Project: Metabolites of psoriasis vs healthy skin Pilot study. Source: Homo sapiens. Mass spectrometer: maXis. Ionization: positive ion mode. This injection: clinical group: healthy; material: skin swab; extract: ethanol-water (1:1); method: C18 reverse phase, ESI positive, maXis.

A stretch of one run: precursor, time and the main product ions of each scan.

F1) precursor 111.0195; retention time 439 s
92.9390/95
97.0287/100
105.0136/25

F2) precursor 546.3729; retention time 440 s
132.9740/53
133.0841/69
137.1324/48
147.1155/53
149.1309/51
155.1108/51
171.0984/73
213.1122/77
213.1615/65
216.1293/56
227.1356/49
245.1400/51
251.1273/52
262.1971/68
265.1929/56
279.1333/48
287.1446/63
293.2572/48
295.1906/54
300.2259/63
362.2320/79
375.2064/75
417.2558/52
423.3160/67
436.7590/67
456.2235/53
484.2496/56
509.1515/58
509.3264/70
509.3982/69
510.3768/57
526.3630/53
527.4806/60
537.8772/55
543.3962/100
543.5584/62

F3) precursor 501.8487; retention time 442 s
87.0462/35
89.0609/72
91.0625/33
101.0564/32
124.0857/42
133.0840/30
135.0959/33
139.1557/38
151.0939/47
153.0896/40
175.0972/31
177.1101/100
178.1116/33
183.1182/33
187.1212/65
188.0987/73
210.1132/39
233.1118/30
239.1479/28
245.1896/29
289.1691/36
301.1805/29
349.7718/50
352.1963/34
381.6993/34
392.7501/31
395.2269/31
403.2891/42
467.3771/28
471.7884/32
490.8553/42
491.3570/45
492.8570/33
493.8635/42
499.3671/35
501.8480/70

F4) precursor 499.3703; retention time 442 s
89.0599/51
90.0636/50
117.0862/50
142.9736/55
144.0786/58
177.1129/51
193.1185/56
205.0095/57
226.9551/69
232.1294/49
235.1315/50
265.1614/56
277.2200/51
286.2899/52
298.1728/75
308.7206/54
312.2444/56
313.2745/59
314.7576/61
317.2986/48
364.9268/51
379.3338/53
392.7462/54
395.2242/69
395.7451/48
412.1990/57
421.2853/59
432.8373/50
461.3412/56
479.3707/56
482.3504/48
490.8577/88
493.3186/93
493.8372/81
496.5667/52
497.3615/100

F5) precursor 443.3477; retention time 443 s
80.9473/39
150.0646/43
161.1300/38
169.0993/43
177.0255/49
187.1158/53
189.1199/61
191.2253/52
195.1405/54
201.0779/34
202.1336/47
207.2158/33
212.1179/50
249.1119/42
251.1809/38
255.1409/35
263.2024/39
277.0944/38
279.2362/43
286.1852/58
309.2029/33
312.2587/50
341.3171/34
343.3033/35
344.3391/37
377.6902/55
407.3213/39
407.3556/50
408.3377/44
409.2944/32
415.3534/36
425.3799/38
427.3255/44
438.2101/37
441.3301/36
443.3450/100

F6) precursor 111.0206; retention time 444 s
96.0085/83
99.0086/100

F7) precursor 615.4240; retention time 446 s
83.0788/26
132.0632/15
135.0429/22
153.1635/20
154.0924/19
202.1562/20
219.1176/20
259.1672/22
269.1310/21
271.1502/15
274.1998/19
280.1738/20
303.2474/18
305.1544/22
307.1579/19
323.2328/16
347.1780/15
369.1430/17
383.2585/18
392.2856/16
393.2154/16
396.3714/16
425.3405/18
426.3193/17
429.3704/17
431.2839/18
467.4118/16
469.7270/20
511.3787/18
514.3365/21
541.3961/20
567.2728/17
572.4454/16
597.5524/17
613.1548/15
615.4212/100

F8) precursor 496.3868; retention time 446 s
109.0713/41
109.1045/53
133.1047/42
151.1160/45
177.1102/46
179.1080/42
181.0875/32
185.0981/40
187.1295/40
205.1207/35
207.1046/37
241.2339/39
243.2078/49
245.9374/33
261.0781/35
269.7510/40
296.2093/30
298.2451/33
313.2735/40
317.2209/49
327.2302/50
336.2603/40
381.2025/34
397.3099/48
411.2554/39
415.2462/31
443.7623/67
451.3618/45
453.3575/46
459.3838/34
477.3536/51
487.8389/40
491.1200/40
493.3392/31
494.3490/55
496.3860/100

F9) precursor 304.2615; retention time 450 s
98.1027/98
113.0602/91
140.9910/44
202.8692/86
283.2402/27
285.1270/56
295.9186/91
296.0246/35
301.1912/100

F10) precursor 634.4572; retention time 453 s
85.0290/11
88.0824/8
105.0318/7
135.0937/8
147.0986/11
173.1300/8
177.1075/7
200.1600/7
207.1357/8
221.1410/7
251.1398/13
257.1995/8
275.2047/8
281.1796/8
287.1950/8
291.1502/8
303.1920/10
311.2372/9
320.1949/8
334.1602/8
403.2599/9
408.1570/7
417.3694/9
450.2560/7
486.0228/7
495.3274/8
524.8220/10
573.3828/8
573.4304/7
575.3265/8
583.4372/8
613.4600/7
616.4031/8
631.4314/7
631.9082/14
634.4555/100

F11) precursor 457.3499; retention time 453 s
90.0637/10
95.0512/10
110.1077/12
124.1197/11
125.0983/7
149.1357/12
158.1210/12
160.1196/14
163.0738/9
177.1578/10
183.0080/8
203.1410/13
209.1835/14
211.1173/12
217.1886/8
225.1648/12
235.1255/8
265.1766/9
265.2025/12
271.1306/9
301.1807/12
301.2601/14
321.2594/11
376.7404/7
391.2429/10
415.1630/11
423.3486/12
437.3491/12
439.3208/10
439.3311/8
439.3442/12
439.3844/7
442.2267/8
455.2091/9
455.3324/25
457.3459/100

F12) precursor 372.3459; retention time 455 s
106.0849/59
111.1133/49
137.1300/9
149.0920/41
149.1308/36
185.0088/34
263.2442/38
295.2963/85
311.3178/37
324.3595/52
325.3627/52
354.3712/47
355.2922/35
370.2567/47
370.3031/59
372.3434/100

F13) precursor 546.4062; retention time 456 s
93.0731/8
97.1011/9
133.0658/11
141.1067/9
157.0829/11
163.1297/10
192.1198/9
209.1353/10
223.1707/13
233.1150/9
255.2330/13
307.2346/9
320.1629/13
335.2295/10
349.2814/11
388.2484/15
399.3294/9
400.3073/9
412.2276/11
449.2779/10
449.4380/11
452.2323/11
468.2761/9
509.3712/9
509.4116/8
510.3902/11
520.3685/9
527.4211/8
529.3679/9
533.1434/11
541.6691/12
542.2151/9
543.4611/11
544.4115/11
544.4440/9
546.4041/100

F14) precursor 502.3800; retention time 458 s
139.0809/8
145.1067/12
150.1378/10
170.0755/11
175.0265/11
217.1448/9
245.1402/12
247.0519/11
283.1801/7
283.2571/11
287.1650/9
293.2063/8
305.1546/7
311.1148/13
311.2550/14
313.2715/8
319.0578/8
319.1892/10
323.2653/9
344.8708/9
354.2218/12
371.2164/8
381.2300/15
394.8494/9
445.3848/9
450.2690/12
467.3907/11
472.5277/13
482.8193/12
483.3622/10
494.9297/10
499.3533/8
500.3578/10
500.4289/10
500.8515/13
502.3798/100

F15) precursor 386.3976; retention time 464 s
97.0657/9
111.1153/13
115.0728/8
145.0993/13
147.1177/16
160.1195/16
161.1374/13
199.0195/6
203.1861/10
218.0300/13
235.2046/15
259.2117/18
264.9886/8
322.2039/14
322.3360/15
324.0049/10
325.3625/12
333.3572/12
338.3786/32
339.3767/15
350.3746/23
351.3900/13
352.3267/11
368.0129/10
368.1884/6
368.3372/11
368.3858/47
369.2152/8
369.3336/5
369.3888/27
370.3973/14
371.1582/8
383.4255/8
384.2745/9
384.7735/6
386.4003/100

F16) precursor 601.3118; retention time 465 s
95.0997/17
108.0853/14
139.1136/13
165.0549/13
171.0672/12
173.1013/15
177.0362/27
179.0692/16
213.0281/12
255.1156/16
259.0352/26
261.0653/12
262.2519/13
271.0816/12
277.1474/16
315.0963/25
316.0996/17
387.1212/12
391.1880/16
395.2562/15
397.1129/13
397.3085/13
408.3379/14
416.2576/16
423.3120/13
427.3709/17
471.1773/23
472.3115/19
504.8410/16
527.2471/19
528.2526/24
528.3074/17
545.2477/31
546.2715/16
598.2818/12
601.3094/100

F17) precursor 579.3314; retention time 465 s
165.0447/42
178.0958/38
180.9940/34
182.0117/43
184.0692/45
197.0782/47
216.9865/34
219.0089/43
219.1354/32
229.1283/60
236.0074/48
244.9938/48
251.2408/58
254.1481/43
262.9949/100
263.9933/45
287.1716/46
313.2713/43
327.2267/37
351.1975/43
393.3259/47
396.3794/51
441.3035/45
449.1980/38
450.1844/36
453.5228/33
482.2918/36
505.2519/92
523.2704/43
541.2945/37
541.3315/33
576.3477/77
577.3551/40
577.4046/70
577.5797/50
579.3359/90

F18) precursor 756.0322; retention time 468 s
102.0702/64
127.1074/49
133.0909/67
159.1099/56
166.0959/64
171.1034/61
177.1101/51
184.0798/84
189.1581/58
202.1646/45
203.1069/50
205.0807/52
221.1320/58
229.1045/61
229.1857/69
245.1413/47
271.1599/51
275.1986/49
305.9778/50
315.3187/58
327.1977/52
347.2667/50
369.2498/58
400.1718/51
429.3372/52
441.3031/49
465.3166/49
467.3643/54
478.3224/53
555.3286/48
564.5154/46
685.5049/48
734.4200/65
735.4279/63
753.4678/100
754.4149/73

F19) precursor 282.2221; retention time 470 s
101.9538/7
112.1172/8
131.0872/17
195.0239/10
210.1306/10
211.1339/21
212.2018/9
214.0040/14
223.1023/6
242.2415/20
242.2631/3
243.2605/7
247.2329/6
264.1902/10
266.1163/9
267.1355/16
280.1605/13
282.2227/100

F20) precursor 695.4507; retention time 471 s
81.0672/17
103.0750/15
133.0865/17
140.0744/22
147.1156/17
154.0876/17
175.0870/15
177.1125/18
195.1074/17
201.1232/17
201.1711/19
203.1270/15
253.1382/19
267.1553/15
289.2067/28
321.1314/15
327.1801/17
353.2721/16
365.2350/19
365.2806/15
373.3260/19
377.2966/19
410.3008/19
419.3419/21
421.2422/15
579.5117/19
628.9340/17
637.3877/19
679.5126/23
683.9540/25
691.4993/23
691.9703/28
692.4733/100
692.9846/25
693.4833/45
695.4479/18

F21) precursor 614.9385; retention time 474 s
89.0607/90
96.0871/26
99.1142/42
100.0876/26
117.0912/36
124.0798/45
127.1443/28
133.0868/100
135.1192/27
138.0395/26
166.0892/52
175.0737/29
177.1129/85
199.1246/66
208.1355/32
221.1378/36
243.1511/37
260.1475/29
265.1656/44
311.2479/27
322.2375/30
339.7215/27
342.7106/27
344.2543/39
377.2175/35
407.8078/28
441.3243/34
458.7896/31
494.3004/49
505.2934/30
603.8932/28
606.4299/35
612.4030/30
612.8969/39
613.3847/36
614.9452/57

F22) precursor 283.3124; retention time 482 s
78.9966/83
85.1144/45
95.1041/62
104.0478/43
109.1193/35
113.1516/54
125.1155/45
125.1578/54
129.1105/56
135.1333/55
137.1561/38
143.1292/60
144.9953/33
149.1592/46
153.1531/26
157.1524/45
163.1796/50
165.1857/44
167.1770/33
181.1938/56
183.1204/46
199.1973/100
209.2313/51
225.1621/35
231.9033/34
240.9423/54
247.2789/29
248.2835/45
259.9841/44
265.2942/55
266.3051/45
283.3082/37

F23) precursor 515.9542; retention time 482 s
87.0595/19
89.0776/17
124.1013/14
133.1123/31
134.1114/17
152.0994/15
171.1254/15
175.1303/20
177.1407/14
189.1445/27
189.1800/19
221.1793/16
227.1648/57
232.1710/19
243.1634/23
245.1801/100
269.2853/15
313.3278/87
322.2958/20
331.3421/15
340.2935/18
354.2717/16
356.4041/15
362.2871/15
395.2923/15
464.4115/20
476.3899/14
479.4572/29
481.4423/20
483.4541/39
496.4626/26
504.8792/15
504.9619/19
507.3570/14
513.4875/16
513.9974/14

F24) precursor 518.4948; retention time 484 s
97.1218/10
98.1197/7
109.1213/7
111.1377/6
123.1015/12
124.1079/6
125.1179/21
126.1182/7
133.1070/8
152.1827/7
171.1336/19
189.1438/24
190.1437/7
191.1291/7
227.1672/94
228.1678/20
229.1779/7
232.1636/8
243.1639/18
245.1815/100
246.1857/18
257.3172/6
258.8887/8
275.2951/6
313.3297/88
313.3816/9
314.3299/23
315.3367/11
373.3440/6
473.3742/6
481.4344/40
482.3880/7
483.4523/68
484.4530/32
499.4657/8
501.4538/7

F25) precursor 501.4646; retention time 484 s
85.1170/7
97.1171/13
109.1171/12
125.1190/28
147.1409/6
151.1216/7
152.1066/7
153.1161/8
171.1307/21
172.1343/15
181.0813/7
189.1436/52
209.1133/7
227.1667/79
228.1728/19
239.2742/12
245.1805/93
245.2259/6
246.1837/8
256.2086/7
257.2869/8
287.2177/6
313.3291/100
314.3295/12
315.3626/7
329.2462/9
357.7563/7
419.4465/6
467.0670/8
474.9024/6
481.4366/18
483.2136/7
483.4507/80
483.5196/7
484.4553/22
485.4733/7

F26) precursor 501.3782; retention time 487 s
95.0861/24
99.0422/15
115.1156/17
130.9644/15
158.9897/19
179.1107/22
189.1117/26
192.9778/14
209.1203/14
215.1776/17
223.9435/20
227.1247/15
228.1368/14
232.0387/15
245.1386/20
265.1605/20
274.1801/15
282.1138/17
285.1706/15
313.2662/20
323.1471/16
392.2305/15
415.2279/16
417.2401/16
441.7922/15
448.9199/15
452.3000/23
461.2491/24
461.3032/17
472.3589/22
483.3709/100
484.3776/22
493.3694/15
498.3792/14
499.3478/20
501.3718/14

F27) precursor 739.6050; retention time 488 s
89.0590/5
111.0819/4
117.0883/5
125.0960/4
127.0805/6
133.0657/5
133.0892/4
168.0385/5
213.1266/5
241.1998/5
254.1257/6
264.1804/4
265.1701/6
267.0510/4
267.1544/4
311.2617/4
313.2711/5
321.2094/6
339.2085/7
343.2295/6
363.2654/5
363.8947/4
373.0030/4
381.2987/100
381.3575/4
382.3010/18
496.3719/5
497.3113/4
507.3764/4
522.6881/4
533.4141/5
580.3871/4
608.3743/5
706.4562/4
737.5001/7
737.9855/5

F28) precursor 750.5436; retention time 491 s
95.0745/26
123.0876/26
140.0437/23
157.0879/22
161.1300/20
199.1348/18
207.1415/18
217.1593/18
223.1232/19
229.1198/19
233.1909/17
257.2188/19
271.2486/19
275.2774/22
292.2232/19
295.1258/19
299.1797/18
305.2795/18
321.2417/26
322.2722/18
353.8289/18
377.2733/21
425.1792/18
437.1705/18
441.3829/18
524.3350/18
595.3093/20
668.4884/18
713.4921/19
715.4678/23
729.4673/20
746.5869/33
747.4377/18
747.5103/20
748.4444/19
750.5408/100

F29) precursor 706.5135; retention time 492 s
121.0996/17
125.0583/17
125.0961/21
127.1187/16
133.0864/17
174.0677/27
176.9965/28
177.1579/17
191.9023/17
213.1122/29
231.0345/19
231.0647/17
255.2077/20
267.1552/19
299.2038/16
327.2663/17
331.1654/17
335.1459/20
375.2142/16
376.2276/17
392.3291/18
399.2025/17
409.2986/17
431.2345/16
451.2382/16
477.0715/19
533.4466/20
558.1481/22
577.3647/17
647.4090/18
655.1152/19
702.4659/17
703.4376/23
704.4332/28
704.5852/20
706.5128/100

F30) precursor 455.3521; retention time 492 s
85.0639/50
95.0839/51
97.1020/33
109.1013/30
121.0996/37
123.1162/46
128.9497/27
137.1330/51
155.0910/32
161.1326/27
169.0968/26
176.1539/32
179.1799/52
191.1807/34
201.1287/29
203.1399/26
205.1663/27
217.1606/49
217.1857/27
219.2149/47
227.1761/32
237.1493/51
245.1913/48
265.3127/30
273.2593/36
305.2309/26
315.2544/33
333.2307/27
377.3213/54
395.3319/63
395.3741/38
396.3353/34
413.3667/29
421.8327/29
426.3893/32
455.3469/100

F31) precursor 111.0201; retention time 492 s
74.9372/68
88.0023/100
100.0141/80

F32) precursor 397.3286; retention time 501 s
81.0708/22
97.0698/14
116.9981/14
149.1285/16
171.1057/10
198.9385/2
255.9037/26
315.8487/22
326.1991/16
349.1887/19
355.0527/24
357.8113/17
362.2282/14
378.3513/16
393.1446/8
395.2997/19
395.3669/15
395.4420/27
397.3324/100

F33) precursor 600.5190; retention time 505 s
82.9448/23
109.1026/30
121.0384/28
149.1383/29
165.0958/29
166.0935/31
167.1379/27
169.0891/27
188.0908/27
189.1583/28
215.1777/26
237.1419/27
239.2343/31
243.1521/24
249.2659/24
259.1897/22
268.2578/22
298.2727/23
301.1809/30
320.9746/25
326.2832/48
341.0786/32
358.3192/27
374.6984/26
385.2930/25
393.4679/23
411.3583/35
435.3560/30
454.2132/28
563.3830/23
565.3949/44
582.5063/100
583.5184/28
597.4410/35
598.4464/24
598.9385/31

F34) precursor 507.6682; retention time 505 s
133.0854/9
143.0831/9
144.0764/14
177.1141/11
188.1034/9
199.0939/9
226.1086/8
232.1284/8
235.7907/8
243.1428/9
251.1148/12
253.2963/12
254.1418/10
297.3361/7
320.6790/11
327.2843/9
341.7325/7
342.2030/9
377.3699/7
380.2950/10
393.2077/9
426.8040/8
494.2620/9
498.9801/7
500.3310/9
502.3250/7
505.1002/9
505.3506/100
505.4221/23
507.6680/8

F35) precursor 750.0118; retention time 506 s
89.0573/71
97.1032/34
111.1198/29
117.0972/33
124.0844/37
133.0872/29
147.0482/28
155.1853/33
178.1146/30
184.0451/33
188.0991/30
199.0873/30
199.1266/34
228.0860/35
229.1351/28
239.1454/30
267.1197/30
269.7182/33
277.1610/45
333.1936/56
426.3323/27
427.7907/31
466.7037/31
475.2545/29
480.3037/37
505.3444/39
522.3029/29
537.8365/38
553.4761/32
607.4197/28
716.4725/29
739.5269/27
741.5107/29
747.4751/40
747.5281/46
748.0410/100

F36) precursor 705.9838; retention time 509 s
87.0436/40
125.1338/30
133.0768/40
145.0682/31
155.0983/74
173.0096/32
183.0590/31
189.0159/32
203.1749/30
227.0030/34
239.1080/32
251.0421/38
291.0348/31
327.2228/34
329.2413/32
331.2291/36
377.2159/30
391.1876/30
392.2381/35
405.2582/34
427.2719/34
447.2542/31
525.2864/30
560.3760/36
588.2534/36
620.9172/38
651.4308/31
682.9101/40
694.9870/58
702.4882/36
703.3842/31
703.5106/100
703.5667/36
704.0034/71
704.4233/36
705.9816/65

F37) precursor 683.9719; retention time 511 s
88.8715/51
89.0553/61
113.0602/58
124.0798/61
133.0861/61
167.1044/53
169.1045/73
177.1124/100
189.1117/54
193.0799/61
199.1347/56
205.1292/65
213.1673/70
227.1210/66
235.1286/57
268.1568/52
283.1699/62
309.1855/53
351.2235/70
353.2606/60
410.3851/63
468.3363/54
477.2754/56
483.3656/98
490.7984/57
491.9001/77
493.3871/52
535.3398/62
637.3871/71
650.4675/76
651.5378/58
659.8760/83
663.4606/74
681.4835/97
681.5657/52
683.9638/79

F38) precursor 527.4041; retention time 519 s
89.0590/72
127.0850/40
127.1478/38
131.0713/38
133.0882/62
141.1633/41
144.0760/39
159.9688/41
177.1129/74
188.1030/40
191.1044/35
205.1463/34
207.0127/40
209.0140/49
243.1613/39
251.0611/37
254.1356/36
281.7399/40
314.2854/38
355.7909/35
378.8067/37
395.2291/40
395.7383/37
399.8102/37
421.2488/35
472.6699/35
495.3009/35
509.8020/37
517.8139/41
518.8901/100
519.3855/51
521.3121/34
521.3744/99
521.8679/43
522.3611/57
525.4327/42

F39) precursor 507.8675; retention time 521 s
89.0600/65
133.0855/88
133.1163/36
144.0801/29
155.0910/35
166.0924/53
177.1156/44
188.1031/61
210.1134/50
232.1313/60
243.1614/35
265.1764/34
298.1686/47
317.7098/31
331.1727/29
341.7214/31
355.7874/30
362.2191/53
362.7241/45
370.7324/55
371.2370/38
373.2146/76
378.2161/29
382.2242/29
414.3980/34
421.2368/30
441.4038/32
447.9938/29
496.8751/53
497.8645/29
499.3534/100
499.8612/46
500.2820/31
500.8504/32
505.3922/34
507.8692/88

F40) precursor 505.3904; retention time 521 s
113.1300/40
133.0887/100
144.0788/41
162.0474/41
166.0961/43
168.0354/50
177.1170/53
188.1079/49
190.8984/37
191.1320/41
203.8841/47
210.1134/51
213.1674/55
228.0858/47
232.1357/45
239.1174/39
247.1299/41
254.1440/51
276.8034/43
341.3467/38
344.7968/37
362.2246/47
363.7167/41
367.2702/40
370.7338/53
371.7390/40
373.2199/92
434.1250/60
437.2312/44
474.3270/64
495.2923/39
496.8890/42
497.3691/48
499.3548/75
499.8499/83
500.8647/43
